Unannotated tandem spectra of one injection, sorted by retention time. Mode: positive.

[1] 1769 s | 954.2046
340.0956 12
552.3503 3
579.4631 3
580.2486 100
598.1975 27
689.2845 1
834.6421 5
853.6727 1
856.6537 2
867.6022 4
868.8071 1
869.7691 1
873.9886 1
893.6260 2
894.5613 2
896.7269 1
910.3920 1
935.9081 4
937.0913 8
948.7047 1

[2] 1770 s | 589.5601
217.1980 2
261.1837 3
283.1367 2
293.0577 4
306.2607 100
311.3181 11
352.2407 2
383.9483 3
395.4006 5
407.2054 4
417.4129 3
435.4936 3
448.2942 4
473.2368 3
474.0243 3
489.1954 3
490.4467 3
491.7030 3
503.4077 5
504.4424 6
505.2053 8
513.3334 4
514.2817 3
515.4681 3
529.4115 20
530.5115 5
531.4511 8
532.2823 3
543.5544 8
545.0139 6
546.0513 5
554.5404 4
558.3902 5
571.5115 47
572.3432 38
573.4677 32

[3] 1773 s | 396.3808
95.0817 6
97.0105 4
109.1052 10
110.0950 5
111.0611 5
112.0652 2
122.9874 8
124.0453 5
125.0346 7
126.1154 3
137.0786 5
138.0993 4
151.1137 11
152.0453 8
165.1368 6
166.0958 4
180.2159 4
193.1474 7
194.1943 7
222.2088 2
233.2377 2
234.2719 2
235.2564 2
236.2717 4
311.0509 3
336.2937 5
338.1672 4
339.3553 5
352.3730 6
354.3596 100
355.4204 12
360.4363 17
361.4323 4
368.4336 3
378.2916 34
379.2932 6

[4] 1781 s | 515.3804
139.0180 6
146.9946 5
167.2109 13
209.0986 7
241.1696 7
254.0956 7
282.8341 6
293.1132 8
313.2985 9
321.1566 5
350.8698 9
365.3421 10
381.3311 8
395.3779 9
413.3316 8
426.3650 6
430.0490 22
431.0112 11
433.8185 7
435.1805 8
439.2809 8
441.2991 19
452.7775 6
455.3083 23
456.2928 11
457.0967 20
458.2325 13
459.2689 100
460.4473 6
470.8055 6
479.5114 16
484.4944 6
487.3804 9
497.2611 76
498.1618 54
506.5415 11

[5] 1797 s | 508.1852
203.0281 5
221.2075 5
222.2151 5
253.0327 4
268.8864 5
314.3741 6
319.1475 4
335.3835 7
366.2675 10
381.1058 6
401.9703 6
410.7682 6
421.2751 5
423.2953 12
423.9931 7
425.7021 4
433.4681 7
445.5323 5
448.4355 23
449.3065 11
450.1078 19
451.0866 16
460.4435 5
461.4660 7
463.6969 12
472.3182 8
473.2316 6
475.3572 5
480.2479 5
481.2656 5
489.3723 50
490.4024 100
491.1843 38
491.8835 21
497.3956 9
500.0484 4

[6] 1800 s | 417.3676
109.1250 5
123.0801 7
133.0938 4
149.0746 4
150.0804 4
155.1016 4
197.1874 4
204.2558 4
207.1288 5
249.2029 4
263.1950 9
277.3186 6
285.2463 4
295.2223 7
297.1048 5
307.3556 4
319.3565 6
329.2381 3
332.1376 6
333.0233 8
343.3990 6
356.7251 4
357.4010 14
359.3552 13
361.2535 45
362.3279 13
363.2325 7
372.3523 4
373.1250 5
375.2866 5
376.3715 6
381.4176 12
399.2750 100
400.3486 44
401.0918 3
409.0274 9

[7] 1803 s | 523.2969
114.9984 2
116.9561 17
167.0232 2
193.0141 10
207.0674 1
221.1456 13
233.0820 1
247.0608 2
297.1074 3
309.1335 7
311.0613 1
323.3046 1
325.1371 46
401.1567 100
418.9992 1
445.3327 2
463.3646 2
464.4616 1
465.3816 1
505.3805 8
506.3368 2

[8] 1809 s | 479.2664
137.0627 3
177.0020 4
211.2024 3
249.2677 5
265.1543 4
286.9767 5
297.2895 4
307.3741 3
321.2819 6
323.3374 6
347.3555 8
359.3533 5
361.9624 7
363.2845 7
373.2572 5
377.3624 3
380.2608 4
383.1330 3
391.2644 7
394.1989 4
395.0259 6
397.1306 7
405.3098 9
417.4759 3
419.2932 28
420.3768 9
421.3083 10
422.2970 4
433.2777 9
435.2337 7
443.2907 6
458.7878 3
460.4622 18
461.4135 100
462.4014 25
470.6567 4

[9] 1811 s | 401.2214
117.1053 1
191.1819 1
193.1053 1
289.0637 2
300.3023 1
301.2551 1
311.2717 6
312.3009 1
341.1125 2
343.2672 1
345.1531 100
346.1628 10
355.3166 3
365.3823 3
382.4514 2
383.3545 12
384.4429 2
392.9326 2

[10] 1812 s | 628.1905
207.0163 7
209.0807 1
222.9683 36
224.9812 3
241.1356 4
286.1276 5
287.1061 1
297.0153 7
341.2538 14
342.3431 3
355.0331 22
371.0644 100
383.2667 2
389.0847 2
415.1386 2
429.1320 1
445.0867 39
446.1201 2
542.9865 4
545.8635 1
569.1992 4
570.3322 2
577.2776 2
583.5643 3
584.9203 2
586.9277 2
591.7767 3
593.0887 34
606.1124 2
608.3814 2
609.2361 3
610.3763 13
611.2354 12
612.0690 1
619.7197 5
620.3258 1

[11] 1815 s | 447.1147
92.9275 3
93.0407 3
98.0486 3
123.1166 4
127.1654 4
128.9531 14
147.0650 17
149.0226 12
149.0443 26
149.0596 9
151.0403 9
167.1051 4
181.0252 20
185.0722 3
191.2078 4
196.0862 3
225.0430 5
227.0385 5
249.9837 4
301.0597 4
326.9828 10
333.7757 3
340.8792 6
341.0165 15
342.0164 16
343.0144 100
357.2695 4
360.0287 6
361.0247 42
391.1984 5

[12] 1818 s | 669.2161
210.2655 12
295.2794 76
329.2421 26
340.2695 21
346.1679 15
352.2412 13
385.1289 12
451.3231 19
455.4070 15
468.9477 15
517.2626 12
518.6322 12
530.6081 23
544.7742 19
545.7795 20
549.6985 20
561.2589 15
571.5975 94
584.4202 15
585.0878 31
587.2333 17
587.9350 11
595.5704 15
609.6437 27
611.1597 59
613.3950 18
625.1652 37
626.0508 19
626.8106 39
627.5471 24
641.8232 13
647.4902 17
648.1249 14
651.7463 100
652.3989 70
660.6954 16

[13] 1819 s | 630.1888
207.0554 6
207.9926 1
208.9182 5
223.0412 49
223.9742 13
225.0579 29
226.0678 1
227.0294 2
241.0617 3
243.1780 2
297.0394 1
298.0736 3
299.0988 3
327.2880 2
355.0926 11
356.1863 6
357.0725 25
371.0987 57
372.1246 38
373.1129 100
389.0265 3
390.2672 3
391.1060 4
431.1022 2
445.1549 13
446.1861 13
447.1285 47
545.3138 2
572.2057 2
579.2463 2
593.7510 3
594.6273 7
595.2560 60
611.5887 4
612.5586 9
613.2666 8

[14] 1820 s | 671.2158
175.0117 22
207.0650 17
265.2574 20
267.1418 17
296.9877 21
315.3547 36
353.2173 17
369.2031 20
384.2108 19
419.9344 20
441.3578 20
484.4454 18
501.4653 25
509.2880 21
527.4580 18
534.2421 25
551.5413 36
553.4679 20
559.3766 33
569.2873 47
573.4489 100
586.0293 72
589.3217 41
608.9479 19
611.3791 55
613.4271 44
615.9089 22
626.5716 22
627.7811 22
635.4890 45
636.9186 27
640.3434 23
652.9263 22
653.5929 80
654.4232 70
662.5662 22

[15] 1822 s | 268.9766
94.9657 2
109.0333 6
111.1186 2
123.0582 7
127.1342 4
128.9480 2
137.0610 4
142.1582 3
143.0583 2
150.1885 1
156.1705 2
157.1147 4
163.1550 2
165.1355 3
167.0193 2
177.1114 2
180.8483 2
187.0019 19
195.1738 3
199.2280 2
205.1941 1
209.0939 13
210.1236 4
211.1309 4
212.2082 4
215.1754 3
223.1194 8
224.2339 1
227.1426 2
233.2231 32
234.2805 3
237.2024 5
241.2082 3
250.1961 5
251.2581 100
252.2128 7

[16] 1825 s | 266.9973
169.0858 1
223.9776 4
224.9782 16
227.9263 1
250.9659 2
251.9748 1
266.9987 100

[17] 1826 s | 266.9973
83.1035 7
95.0878 5
97.0180 4
107.0652 4
109.0854 8
111.1302 4
123.0434 11
125.0673 6
136.1543 4
139.0666 4
141.0385 4
149.1000 8
151.1340 5
153.0998 4
154.9671 8
163.0348 5
165.0853 8
167.1193 5
169.0483 17
178.1298 4
179.1422 6
185.0531 4
191.1037 5
193.0024 9
206.1888 4
207.1689 13
209.1435 13
211.0880 14
221.1802 11
231.1150 18
235.0334 4
239.1133 5
248.2137 32
249.1248 100
250.1533 6
251.0002 7

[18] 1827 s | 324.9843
309.9608 1
324.9855 100

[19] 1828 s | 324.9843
97.0856 3
109.1331 3
123.0365 4
125.0339 3
129.1007 2
139.0549 3
151.1532 3
165.1210 2
171.0948 4
177.1480 2
180.9951 4
185.1173 7
191.1982 2
192.0874 2
193.1450 4
199.2162 4
205.1172 3
211.2063 2
213.2711 6
227.2529 10
233.2508 3
241.1745 17
247.2107 3
251.2102 2
255.2306 11
264.2280 3
265.1619 9
267.2909 4
268.1838 3
269.1795 6
279.2999 4
282.3414 5
283.3476 5
306.2517 19
307.2817 100
308.1556 4

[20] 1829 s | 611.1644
222.0655 6
237.0892 5
251.0160 6
253.0909 7
279.2627 6
281.0715 8
282.1454 5
284.1171 6
338.2951 5
353.2479 6
355.0190 73
356.0688 100
371.2239 6
372.0833 7
415.1765 11
416.1314 7
482.2545 7
525.4666 11
526.3124 19
527.0978 10
531.2697 6
534.4626 6
549.3683 6
550.5315 18
551.3112 13
553.7267 21
555.3928 7
566.7664 8
575.4133 16
576.5466 7
578.2594 15
588.1217 6
592.7552 25
593.4726 57
594.4969 18
595.2710 6

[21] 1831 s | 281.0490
71.0633 1
97.0532 2
104.9741 2
137.1042 4
139.0351 2
141.0456 3
147.0478 3
149.0993 2
151.1111 3
162.9792 5
164.1703 2
165.1504 4
175.1671 2
184.2182 2
191.1993 2
193.0868 3
197.0959 3
207.0854 3
209.1619 2
210.2285 2
211.2173 2
221.0836 12
223.0588 2
224.0708 2
225.1501 2
235.1791 7
237.1993 2
239.1518 2
245.1171 28
246.2028 19
253.1784 2
262.1734 6
263.1847 100
264.1650 38
264.7756 4
267.1285 3

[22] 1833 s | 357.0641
266.9982 8
267.9982 10
268.9951 18
269.9759 1
270.9730 1
285.0090 8
286.0092 10
287.0060 18
340.0383 1
341.0357 2
357.0666 100

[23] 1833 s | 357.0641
171.0950 1
231.1488 1
255.2176 2
266.9653 25
267.9400 30
268.9619 100
269.9634 2
270.9088 5
284.9607 4
286.0327 6
286.9680 20
295.3689 1
301.2233 3
339.3535 9
340.1874 1
341.1013 7

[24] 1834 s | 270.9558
85.0910 3
88.0192 2
99.0662 3
113.0672 3
120.9552 5
123.0482 10
131.1147 10
137.0307 16
139.0259 8
142.0322 2
151.0899 3
157.2049 4
161.0235 4
167.9203 4
171.0946 6
176.9728 4
181.1528 5
182.0113 2
183.0721 10
185.1231 6
185.9396 7
187.0295 8
197.0285 27
211.0234 21
213.0363 5
213.9884 3
215.2087 4
224.1107 3
225.1660 3
227.0393 5
228.1079 8
235.1653 8
236.1291 14
252.2029 25
253.2383 100
254.2671 15

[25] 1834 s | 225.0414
118.0174 1
151.1223 4
166.9566 4
168.1375 4
182.1529 3
183.1097 2
184.8879 6
207.0323 6
207.1317 2
207.1482 3
208.0317 3
208.1710 2
209.0280 100
211.0075 10

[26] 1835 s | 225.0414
95.0385 1
149.1305 1
151.1071 1
165.1437 3
167.1755 1
168.1133 1
179.0666 5
182.0507 2
183.1561 2
189.1166 3
197.1441 2
207.0290 29
208.0262 5
208.9450 100
209.9202 1
210.9380 9

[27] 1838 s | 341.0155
80.9813 21
83.0124 15
89.0958 2
95.0329 29
97.0273 33
99.0857 2
109.0256 23
111.0358 17
117.1424 1
123.0243 23
125.0507 5
127.0945 2
135.0316 2
137.0499 14
139.1787 2
151.1361 9
153.1410 3
155.1286 2
159.1874 2
163.1268 1
165.1479 3
170.1208 3
177.1647 1
179.1592 3
187.1930 2
193.1550 5
201.1547 2
209.1171 3
215.2639 2
249.2426 15
267.2394 48
285.2853 100
322.3564 4
323.2749 7
325.0390 20
326.0756 1

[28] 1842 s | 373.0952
128.9541 4
149.0431 4
149.0663 2
151.0399 3
196.0363 3
246.9589 5
266.9984 18
267.9984 12
268.9952 71
270.9691 2
283.0470 8
283.2629 7
285.0085 17
286.0093 10
287.0060 67
296.3303 12
299.0641 2
300.3269 5
301.0569 6
316.0627 2
318.1707 2
341.0356 5
357.0663 100

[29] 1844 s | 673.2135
240.1387 22
315.2835 17
340.1379 14
341.1693 30
400.3419 24
459.3144 20
468.4246 17
501.2950 20
503.3552 19
515.5303 22
544.3463 15
561.5617 27
573.3978 22
574.4413 18
575.4130 19
576.9377 15
584.4350 16
588.3063 77
589.1586 15
598.4188 17
599.1797 26
601.6276 28
612.3552 28
613.4782 48
615.2472 56
629.2413 37
637.5809 47
638.5333 25
643.2131 54
651.5174 33
654.7214 67
655.6062 100
656.5082 51
657.1185 22
658.1612 20
665.2661 30

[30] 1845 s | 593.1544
234.8897 4
267.2901 3
281.1660 4
336.3235 4
355.0663 100
367.2486 3
371.2672 16
397.2446 3
423.2114 3
425.3789 3
449.2528 3
450.3550 6
458.9178 3
461.6585 3
473.3192 6
489.1668 3
503.4397 3
508.2486 6
511.3096 4
519.4675 6
532.5338 7
533.6089 7
535.4830 8
537.5527 5
547.1821 4
549.2219 9
556.7621 4
557.9219 4
558.6434 6
562.8802 7
574.8788 20
575.6670 44
576.5882 13
577.3203 8
584.4313 10
585.0667 25

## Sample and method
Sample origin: Homo sapiens
Mass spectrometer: LTQ Orbitrap Velos
Treatment: MERS-CoV expressing RFP infection
Time: 0 hours
Method: lipidomics, positive mode
Material: Calu-3 2B4 cells
Dataset: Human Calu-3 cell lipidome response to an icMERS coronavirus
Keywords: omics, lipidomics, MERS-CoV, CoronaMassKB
